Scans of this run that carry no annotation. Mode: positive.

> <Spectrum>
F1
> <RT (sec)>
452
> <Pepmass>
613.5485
#m/z|rel. int.
578.5137|100
613.5522|66
339.2849|16
314.2763|16
315.2801|14
340.2906|12
341.3000|11
313.2677|9
312.2619|9
596.5237|8
316.2844|8
342.2977|7
338.2725|7
576.5031|5
311.2587|4
337.2756|4
577.5230|3
263.2406|3
END

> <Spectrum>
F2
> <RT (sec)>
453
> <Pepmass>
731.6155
#m/z|rel. int.
731.6060|100
184.0724|20
590.5781|9
663.4641|3
590.5479|3
339.2827|3
393.2979|2
340.2973|2
671.4507|2
69.0438|2
419.3233|1
572.5877|1
523.4837|1
125.0045|1
392.2936|1
392.3123|1
671.4735|1
590.6174|1
END

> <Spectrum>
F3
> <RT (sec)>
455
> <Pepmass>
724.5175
#m/z|rel. int.
664.4567|100
724.5149|35
608.3947|21
552.3315|12
496.2690|8
663.4543|7
607.3907|4
495.2655|3
551.3276|3
439.2033|1
END

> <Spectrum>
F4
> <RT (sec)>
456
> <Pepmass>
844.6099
#m/z|rel. int.
786.5972|100
184.0716|15
785.5471|12
682.6362|3
661.5691|2
788.6201|2
785.6078|1
664.6389|1
787.6655|1
785.4382|1
784.5524|1
END

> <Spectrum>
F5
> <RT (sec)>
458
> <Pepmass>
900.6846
#m/z|rel. int.
900.6799|100
813.6842|61
184.0719|22
842.6382|3
602.3729|2
842.6797|2
815.7021|2
348.3604|2
842.6082|1
198.0827|1
86.0989|1
842.6642|1
814.7107|1
813.7418|1
END

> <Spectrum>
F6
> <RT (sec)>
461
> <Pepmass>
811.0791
#m/z|rel. int.
751.5784|100
627.5865|66
752.5876|25
184.0739|23
750.5789|11
628.5927|9
626.5834|8
787.6656|5
587.5895|2
END

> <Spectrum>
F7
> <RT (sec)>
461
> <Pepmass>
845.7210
#m/z|rel. int.
787.6695|100
845.7179|21
184.0729|17
787.6028|1
END

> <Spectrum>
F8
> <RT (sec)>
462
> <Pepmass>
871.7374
#m/z|rel. int.
813.6857|100
871.7379|20
184.0735|16
END

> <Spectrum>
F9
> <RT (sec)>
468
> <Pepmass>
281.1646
#m/z|rel. int.
151.0276|100
150.0258|93
149.0230|60
281.1639|25
207.0917|19
206.0901|10
121.0273|4
93.0347|4
123.0375|4
122.0302|2
94.0390|2
65.0415|1
58.0725|1
57.0723|1
205.0856|1
END

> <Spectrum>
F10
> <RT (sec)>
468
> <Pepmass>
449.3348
#m/z|rel. int.
449.3380|100
59.0628|51
419.3465|4
59.0853|1
END

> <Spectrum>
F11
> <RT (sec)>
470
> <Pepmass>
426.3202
#m/z|rel. int.
426.3215|100
162.9474|22
262.2536|18
222.0217|16
417.2992|6
417.3153|6
136.9377|6
184.0823|3
91.0518|2
118.9254|1
END

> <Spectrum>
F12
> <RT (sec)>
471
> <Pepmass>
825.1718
#m/z|rel. int.
184.0736|100
766.6030|32
813.6896|26
765.5937|24
814.6887|23
825.1650|21
641.6089|14
642.6082|11
815.6990|9
185.0759|7
812.6761|7
END

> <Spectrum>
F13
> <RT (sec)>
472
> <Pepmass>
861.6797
#m/z|rel. int.
861.6794|100
803.6865|18
802.6061|13
678.6218|6
184.0720|3
802.6740|3
678.5874|3
652.5969|1
185.0757|1
831.6573|1
802.7133|1
811.6913|1
811.6495|1
849.6777|1
826.6321|1
824.6854|1
END

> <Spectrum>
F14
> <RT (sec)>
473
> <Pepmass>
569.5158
#m/z|rel. int.
551.5069|100
313.2762|54
313.2632|10
285.2486|3
END

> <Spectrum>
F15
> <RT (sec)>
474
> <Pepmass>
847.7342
#m/z|rel. int.
789.6868|100
184.0738|17
847.7370|16
788.5616|14
788.6132|2
787.5485|2
788.6577|1
760.5908|1
664.5796|1
764.5781|1
END

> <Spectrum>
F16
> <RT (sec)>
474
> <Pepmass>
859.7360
#m/z|rel. int.
801.6859|100
859.7353|24
184.0730|15
783.6727|1
END

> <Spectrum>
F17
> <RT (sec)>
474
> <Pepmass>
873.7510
#m/z|rel. int.
815.7006|100
873.7558|19
814.5831|17
184.0730|11
690.5783|3
814.6572|2
814.6940|1
813.6738|1
END

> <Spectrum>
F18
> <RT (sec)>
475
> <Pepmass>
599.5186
#m/z|rel. int.
564.5035|100
599.5153|79
313.2678|30
59.0615|4
END

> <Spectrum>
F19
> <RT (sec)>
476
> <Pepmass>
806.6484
#m/z|rel. int.
806.6494|100
184.0733|14
623.5104|4
387.2875|4
747.4958|4
446.3329|2
420.3263|2
747.6253|2
186.0730|2
185.0744|2
359.2534|2
801.6655|2
665.5955|1
802.6978|1
361.2858|1
665.5830|1
747.5293|1
601.5248|1
END

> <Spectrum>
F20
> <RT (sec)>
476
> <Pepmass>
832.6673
#m/z|rel. int.
832.6750|100
184.0714|10
649.5235|4
472.3588|3
773.5146|3
691.6099|2
774.6220|2
185.0727|1
774.5975|1
774.6584|1
824.6718|1
361.2776|1
815.7014|1
END

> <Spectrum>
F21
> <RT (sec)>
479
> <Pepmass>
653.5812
#m/z|rel. int.
653.5766|100
59.0628|19
618.5484|11
356.2907|5
380.2869|5
548.4818|5
576.4767|5
382.2966|4
576.5830|4
356.3168|4
635.6329|3
635.5987|3
236.2426|3
576.5258|3
408.3242|3
356.3343|3
355.3052|3
355.3179|2
END

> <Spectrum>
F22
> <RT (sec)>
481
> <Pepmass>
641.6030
#m/z|rel. int.
606.5446|100
341.2966|48
340.2934|33
342.2980|21
339.2892|16
624.5577|12
604.5438|6
605.5392|6
340.2087|1
END

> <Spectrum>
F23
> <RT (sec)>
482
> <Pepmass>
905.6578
#m/z|rel. int.
823.6644|100
764.5964|18
627.5582|8
640.5908|6
764.5613|4
184.0724|4
640.6125|4
863.4501|3
845.4521|3
627.5337|3
628.5517|2
285.1715|2
887.7189|1
640.5663|1
845.5361|1
825.6589|1
821.0217|1
579.5325|1
END

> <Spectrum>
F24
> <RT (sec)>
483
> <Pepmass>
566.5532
#m/z|rel. int.
282.2770|100
310.3124|45
311.3101|39
283.2836|35
328.3388|32
311.3275|31
549.5555|30
465.3968|23
300.2869|20
531.5316|16
236.2337|14
295.2248|12
243.2160|11
531.5169|11
282.3170|4
END

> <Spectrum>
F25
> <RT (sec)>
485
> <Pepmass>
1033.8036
#m/z|rel. int.
643.5275|100
1033.8105|58
413.2654|29
642.5726|6
642.5994|3
957.7247|1
END

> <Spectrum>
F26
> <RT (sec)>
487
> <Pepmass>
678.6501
#m/z|rel. int.
678.6489|100
59.0626|7
407.3160|3
573.4888|2
660.6274|2
580.5408|2
381.2998|2
661.4710|1
602.5772|1
661.5455|1
620.6238|1
643.6252|1
602.5925|1
262.2553|1
333.2808|1
280.2544|1
676.4562|1
339.2901|1
END

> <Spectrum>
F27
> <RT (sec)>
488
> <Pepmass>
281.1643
#m/z|rel. int.
151.0282|100
150.0266|76
149.0228|65
281.1658|20
207.0910|15
206.0888|7
121.0296|5
122.0323|4
205.0865|4
123.0341|3
65.0391|1
END

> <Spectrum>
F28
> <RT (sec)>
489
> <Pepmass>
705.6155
#m/z|rel. int.
705.6071|100
566.4083|53
184.0737|33
59.0612|18
647.6005|15
185.0739|8
566.8995|3
566.9230|3
END

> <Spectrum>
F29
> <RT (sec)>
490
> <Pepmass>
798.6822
#m/z|rel. int.
780.6778|100
618.6199|65
264.2686|23
600.6050|17
184.0715|10
250.2513|7
739.5784|6
636.6267|6
391.2745|4
780.5845|4
602.6052|4
391.2924|4
282.2745|3
593.5938|3
739.6093|3
252.2654|3
588.6118|2
185.0778|2
END

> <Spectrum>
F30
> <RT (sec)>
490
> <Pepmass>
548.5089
#m/z|rel. int.
475.4160|100
548.5080|89
419.3521|78
149.0597|26
167.0721|18
107.0487|17
531.4655|13
219.1743|5
205.1230|5
163.1165|3
223.1359|3
531.4961|2
121.0648|1
END

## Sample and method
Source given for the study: Homo sapiens
Clinical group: Diabetic
Neuropathy: Neuropathy
Method: reversed-phase LC-MS QTOF positive mode
Data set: Metabolomics Workbench ST000744 - GNPS - Metabolomics of intensive weight management clinic (IWMC) weight loss
Keywords: Metabolomics Workbench, ST000744, MS analysis
Accession: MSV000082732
